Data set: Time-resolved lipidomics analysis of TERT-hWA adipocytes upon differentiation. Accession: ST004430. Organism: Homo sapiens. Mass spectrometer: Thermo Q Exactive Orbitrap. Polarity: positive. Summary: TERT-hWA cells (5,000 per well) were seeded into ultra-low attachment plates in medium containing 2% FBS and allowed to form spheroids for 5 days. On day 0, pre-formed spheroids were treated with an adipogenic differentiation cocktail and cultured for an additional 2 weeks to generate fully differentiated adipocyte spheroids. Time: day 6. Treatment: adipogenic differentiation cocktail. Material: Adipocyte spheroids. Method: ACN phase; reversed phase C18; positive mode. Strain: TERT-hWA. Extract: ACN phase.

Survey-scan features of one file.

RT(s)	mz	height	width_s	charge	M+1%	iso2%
1114	613.1841	4.1e4	29	-	-	-
1114	344.0350	3.9e4	21	-	-	-
1114	379.2528	3.8e4	24	-	-	-
1116	820.7787	5.4e4	339	-	-	-
1116	283.1755	5.0e4	77	-	-	-
1116	368.4253	4.7e4	93	-	-	-
1116	289.1776	4.6e4	56	-	-	-
1116	298.2456	4.3e4	58	-	-	-
1119	1032.7734	5.8e4	289	-	-	-
1119	346.0320	4.1e4	184	-	-	-
1119	368.8717	3.8e4	29	-	-	-
1119	350.2177	3.8e4	27	-	-	-
1122	352.1030	6.8e4	795	-	-	-
1122	1042.8014	4.9e4	21	-	-	-
1122	888.7667	4.5e4	21	-	-	-
1122	291.1935	4.3e4	56	-	-	-
1122	321.2055	4.2e4	40	-	-	-
1122	855.8285	4.1e4	37	-	-	-
1124	261.1311	6.3e4	740	-	-	-
1124	555.1773	4.6e4	35	-	-	-
1124	318.2278	4.3e4	112	-	-	-
1124	601.4720	4.0e4	53	-	-	-
1124	257.1747	3.6e4	19	-	-	-
1127	385.2925	4.5e4	50	-	-	-
1127	585.4770	4.1e4	48	-	-	-
1130	964.7857	8.0e4	832	-	-	-
1130	353.1938	4.5e4	27	-	-	-
1130	421.8888	4.2e4	56	-	-	-
1132	470.8124	5.2e4	195	-	-	-
1132	301.1633	4.7e4	64	-	-	-
1132	431.2380	4.6e4	40	-	-	-
1132	369.2976	4.1e4	16	-	-	-
1132	291.1566	4.0e4	21	-	-	-
1135	694.8329	1.0e5	883	-	-	-
1135	604.7903	4.9e4	19	-	-	-
1138	322.2227	5.0e4	58	-	-	-
1138	276.1808	4.9e4	157	-	-	-
1138	289.1413	4.4e4	21	-	-	-
1138	495.8343	4.3e4	72	-	-	-
1138	392.2287	3.9e4	43	-	-	-
1140	830.8082	5.2e4	589	-	-	-
1140	384.3474	4.3e4	19	-	-	-
1140	286.1652	4.0e4	29	-	-	-
1140	750.5588	4.0e4	48	-	-	-
1143	300.1809	5.1e4	545	-	-	-
1143	344.1858	4.7e4	35	-	-	-
1143	286.2744	4.4e4	48	-	-	-
1146	536.8033	5.1e4	488	-	-	-
1146	368.2921	4.9e4	27	-	-	-
1148	327.3818	5.2e4	112	-	-	-
1151	273.1389	4.7e4	69	-	-	-
1151	625.8498	4.6e4	85	-	-	-
1151	346.0319	4.5e4	50	-	-	-
1154	337.1624	5.3e4	114	-	-	-
1154	279.1802	4.8e4	50	-	-	-
1156	300.2536	4.3e4	50	-	-	-
1156	954.7560	4.3e4	53	-	-	-
1156	276.2618	3.9e4	21	-	-	-
1159	402.3582	5.1e4	285	-	-	-
1159	274.1885	4.6e4	130	-	-	-
1159	507.8598	4.0e4	27	-	-	-
1159	672.5261	3.8e4	11	-	-	-
1159	371.1011	3.6e4	24	-	-	-
1162	285.2426	5.7e4	120	-	-	-
1162	351.1781	5.1e4	205	-	-	-
1162	438.3490	4.5e4	61	-	-	-
1162	468.8903	4.4e4	16	-	-	-
1164	489.8767	4.2e4	29	-	-	-
1164	283.9731	4.0e4	29	-	-	-
1167	265.1049	4.9e4	109	-	-	-
1167	344.0350	4.6e4	106	-	-	-
1167	322.2954	4.4e4	106	-	-	-
1167	341.0939	4.3e4	21	-	-	-
1167	407.2798	3.7e4	21	-	-	-
1167	350.2177	3.6e4	19	-	-	-
1175	420.2598	5.1e4	135	-	-	-
1175	304.2122	4.6e4	50	-	-	-
1175	283.1754	4.3e4	42	-	-	-
1177	625.8496	5.1e4	16	-	-	-
1177	319.2845	4.7e4	133	-	-	-
1180	898.7892	1.2e5	21	-	-	-
1180	700.6279	1.2e5	19	-	-	-
1180	903.7414	1.1e5	16	1	61	-
1180	305.2522	5.9e4	154	-	-	-
1180	803.5439	5.2e4	117	-	-	-
1180	348.2022	4.6e4	45	-	-	-
1180	334.2225	4.4e4	19	-	-	-
1183	300.1137	5.8e4	120	-	-	-
1183	688.5220	4.2e4	40	-	-	-
1183	267.2319	4.0e4	13	-	-	-
1183	339.1781	3.9e4	21	-	-	-
1185	446.8882	8.5e4	918	-	-	-
1185	851.7101	5.8e4	19	-	-	-
1185	672.5263	4.5e4	21	-	-	-
1185	703.8678	4.2e4	13	-	-	-
1185	421.8889	4.0e4	32	-	-	-
1188	877.7262	1.2e5	21	1	63	-
1188	872.7710	1.0e5	19	-	-	-
1188	954.7556	4.7e4	24	-	-	-
1188	563.8222	4.4e4	82	-	-	-
1188	290.8667	4.1e4	13	-	-	-
1188	357.2038	3.8e4	16	-	-	-
1191	253.1048	4.0e4	29	-	-	-
1193	845.7999	5.2e4	111	-	-	-
1193	289.1413	4.6e4	19	-	-	-
1196	828.8104	1.5e5	848	-	-	-
1196	719.8545	7.8e4	864	-	-	-
1196	368.2923	5.0e4	61	-	-	-
1196	439.8720	4.7e4	74	-	-	-
1196	431.2382	4.7e4	61	-	-	-
1196	464.2936	3.9e4	32	-	-	-
1199	838.8391	1.4e5	867	-	-	-
1199	626.2124	5.6e4	374	-	-	-
1199	604.7903	4.3e4	16	-	-	-
1201	514.8762	6.1e4	739	-	-	-
1201	702.5368	5.1e4	117	-	-	-
1201	279.1935	3.8e4	19	-	-	-
1207	635.8799	4.9e4	397	-	-	-
1209	820.7781	5.6e4	167	-	-	-
1209	341.2666	4.2e4	50	-	-	-
1209	286.2743	4.0e4	27	-	-	-
1212	330.2640	4.9e4	186	-	-	-
1212	286.1651	4.3e4	21	-	-	-
1215	762.8205	7.4e4	891	-	-	-
1215	582.8627	4.2e4	16	-	-	-
1217	558.8576	1.4e5	952	-	-	-
1217	684.8038	8.3e4	901	-	-	-
1217	421.8888	4.6e4	37	-	-	-
1217	327.3817	4.5e4	53	-	-	-
1217	322.2227	4.5e4	32	-	-	-
1217	334.2226	4.2e4	29	-	-	-
1217	538.1456	4.2e4	19	-	-	-
1217	613.1836	4.2e4	32	-	-	-
1217	257.1745	3.7e4	21	-	-	-
1220	378.9007	8.8e4	942	-	-	-
1220	328.2484	5.2e4	85	-	-	-
1220	556.9438	4.9e4	48	-	-	-
1220	697.8505	4.6e4	24	-	-	-
1220	638.6566	4.3e4	74	-	-	-
1220	283.9731	4.0e4	32	-	-	-
1223	300.1135	4.9e4	19	-	-	-
1223	279.1802	4.4e4	42	-	-	-
1223	468.8900	4.4e4	69	-	-	-
1223	385.2925	4.2e4	85	-	-	-
1223	391.2581	3.8e4	42	-	-	-
1225	974.8146	6.9e4	752	-	-	-
1225	295.1897	4.5e4	101	-	-	-
1225	357.2039	4.3e4	21	-	-	-
1228	310.9131	6.4e4	694	-	-	-
1228	436.8709	4.6e4	27	-	-	-
1231	321.2403	5.6e4	72	-	-	-
1231	267.2318	4.4e4	37	-	-	-
1231	761.8235	4.3e4	27	-	-	-
1233	329.2301	5.9e4	601	-	-	-
1233	332.9158	5.8e4	688	-	-	-
1233	283.1754	4.7e4	37	-	-	-
1233	368.4253	4.4e4	29	-	-	-
1233	276.1445	3.7e4	19	-	-	-
1236	682.8068	1.3e5	912	-	-	-
1239	272.2223	6.7e4	1225	-	-	-
1239	377.2690	4.5e4	53	-	-	-
1241	849.7737	6.3e4	32	-	-	-
1241	346.0319	5.2e4	90	-	-	-
1241	381.3411	4.9e4	53	-	-	-
1241	489.8765	4.5e4	40	-	-	-
1241	750.5591	4.4e4	50	-	-	-
1244	895.7159	9.1e4	16	-	-	-
1244	304.2122	4.4e4	29	-	-	-
1244	601.4716	4.3e4	21	-	-	-
1244	289.1775	4.2e4	19	-	-	-
1246	886.7684	6.7e4	835	-	-	-
1246	352.2335	4.6e4	50	-	-	-
1246	344.1854	4.1e4	29	-	-	-
1246	351.1782	3.9e4	24	-	-	-
1252	735.5396	1.3e5	19	1	57	-
1252	730.5844	7.4e4	13	-	-	-
1252	291.1935	4.5e4	53	-	-	-
1254	848.7699	1.2e5	32	-	-	-
1254	853.7263	1.2e5	32	1	60	-
1254	567.8925	7.4e4	827	-	-	-
1254	833.2422	4.3e4	35	-	-	-
1257	298.2458	5.8e4	106	-	-	-
1257	803.5439	5.0e4	16	-	-	-
1260	796.7392	6.3e4	19	-	-	-
1260	801.6946	6.3e4	16	-	-	-
1260	672.5260	5.1e4	35	-	-	-
1260	253.1049	4.7e4	74	-	-	-
1260	384.3472	4.2e4	35	-	-	-
1260	279.1933	4.0e4	13	-	-	-
1260	268.1991	3.7e4	27	-	-	-
1262	702.5368	5.7e4	101	-	-	-
1262	665.4612	4.8e4	42	-	-	-
1262	439.8722	4.5e4	29	-	-	-
1265	431.9178	1.2e5	896	-	-	-
1265	750.7943	1.1e5	915	-	-	-
1265	752.7912	7.2e4	853	-	-	-
1265	285.9649	5.1e4	21	-	-	-
1265	352.2336	4.4e4	16	-	-	-
1265	263.0817	4.3e4	82	-	-	-
1268	305.2451	7.8e4	732	-	-	-
